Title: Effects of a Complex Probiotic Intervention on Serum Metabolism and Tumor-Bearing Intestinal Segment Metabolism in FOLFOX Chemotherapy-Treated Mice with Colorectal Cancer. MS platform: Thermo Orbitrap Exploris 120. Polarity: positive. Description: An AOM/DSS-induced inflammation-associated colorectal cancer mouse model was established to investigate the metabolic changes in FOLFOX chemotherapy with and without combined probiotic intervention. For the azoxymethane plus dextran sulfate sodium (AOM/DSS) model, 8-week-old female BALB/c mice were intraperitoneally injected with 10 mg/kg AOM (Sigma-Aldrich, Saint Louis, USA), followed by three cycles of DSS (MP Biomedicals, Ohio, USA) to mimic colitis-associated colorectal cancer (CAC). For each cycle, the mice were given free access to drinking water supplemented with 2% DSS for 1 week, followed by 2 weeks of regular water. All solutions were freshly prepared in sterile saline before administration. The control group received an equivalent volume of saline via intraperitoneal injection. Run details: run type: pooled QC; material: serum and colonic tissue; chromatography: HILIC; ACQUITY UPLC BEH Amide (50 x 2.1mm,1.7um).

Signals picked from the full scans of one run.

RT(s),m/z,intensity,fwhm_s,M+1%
84,70.029,6.4e5,34,-
84,120.056,5.6e5,21,-
84,514.283,5.4e5,6,34
84,650.321,4.1e5,5,39
84,362.121,3.9e5,6,-
84,253.093,3.2e5,5,-
84,552.239,3.2e5,4,-
84,559.344,2.7e5,5,-
84,226.082,2.5e6,6,11
84,508.303,1.7e6,9,28
84,137.040,1.6e6,3,-
84,275.075,5.6e5,6,-
84,623.411,5.1e5,17,-
84,99.055,4.9e5,28,-
84,473.345,4.3e5,10,-
84,296.101,4.1e5,12,-
84,87.055,3.9e5,25,-
84,248.064,3.7e5,7,-
84,536.265,3.5e5,5,-
84,162.059,3.0e5,5,-
84,441.377,2.9e5,10,-
85,291.049,1.4e6,6,10
85,750.543,5.1e5,19,50
85,264.038,4.1e5,6,-
85,438.358,3.4e5,12,41
85,848.557,2.3e5,17,-
85,428.342,2.1e5,4,-
86,442.389,5.5e5,11,34
86,474.358,5.1e5,11,-
86,409.198,4.8e5,10,-
86,393.225,4.5e5,9,-
86,602.272,3.2e5,9,-
86,426.327,2.7e5,9,-
86,327.107,2.4e5,6,-
86,792.551,2.2e5,19,-
86,578.272,5.4e5,11,-
86,832.583,3.8e5,14,-
86,764.522,3.3e5,17,-
86,280.127,2.9e5,9,-
86,528.271,2.2e5,10,-
87,622.408,1.4e6,17,-
87,724.527,8.4e5,19,46
87,506.287,7.5e5,9,28
87,334.100,7.4e5,4,-
87,748.528,6.1e5,19,46
87,756.553,5.6e5,21,-
87,257.124,5.4e5,8,-
87,317.189,4.9e5,4,-
87,482.288,4.8e5,9,26
87,156.040,4.6e5,4,-
87,470.326,4.6e5,9,31
87,369.117,4.4e5,7,-
87,289.150,4.0e5,6,-
87,190.050,3.8e5,3,-
87,236.018,3.2e5,5,-
87,353.143,3.2e5,7,-
87,97.040,3.1e5,29,-
87,804.552,3.0e5,18,60
87,454.273,2.8e5,3,-
87,220.044,2.6e5,4,-
87,774.541,2.5e5,19,-
87,753.560,2.2e5,15,-
88,264.053,4.5e5,5,-
88,306.965,4.1e5,4,-
88,381.224,4.0e5,5,-
88,365.134,4.0e5,11,-
88,74.060,3.9e5,23,-
88,331.161,3.0e5,8,-
88,494.361,3.0e5,7,-
88,766.536,2.4e5,19,-
88,361.991,2.3e5,5,-
88,269.009,2.3e5,5,-
88,122.081,4.8e5,32,-
88,96.922,4.6e5,13,-
88,341.122,3.4e5,4,-
88,303.166,3.4e5,5,-
88,112.896,3.3e5,15,-
88,75.055,2.2e5,6,-
89,780.551,5.5e5,17,-
89,752.558,4.6e5,18,-
89,798.540,4.1e5,18,44
89,796.525,3.5e5,18,51
89,113.046,3.5e5,18,-
89,772.525,3.4e5,22,54
89,757.557,2.7e5,17,-
89,80.948,2.5e5,19,-
89,718.575,2.4e5,18,-
89,746.567,2.3e5,20,-
90,538.351,3.8e5,12,34
90,105.066,2.5e5,7,-
90,446.326,7.6e5,10,37
90,240.069,2.7e5,3,-
91,164.057,1.0e6,8,-
91,412.342,9.7e5,9,29
92,265.154,2.9e6,5,17
92,414.358,2.7e6,9,29
92,271.092,1.0e6,5,-
92,468.345,3.3e5,5,-
92,400.297,2.4e5,7,-
92,478.330,2.4e5,8,-
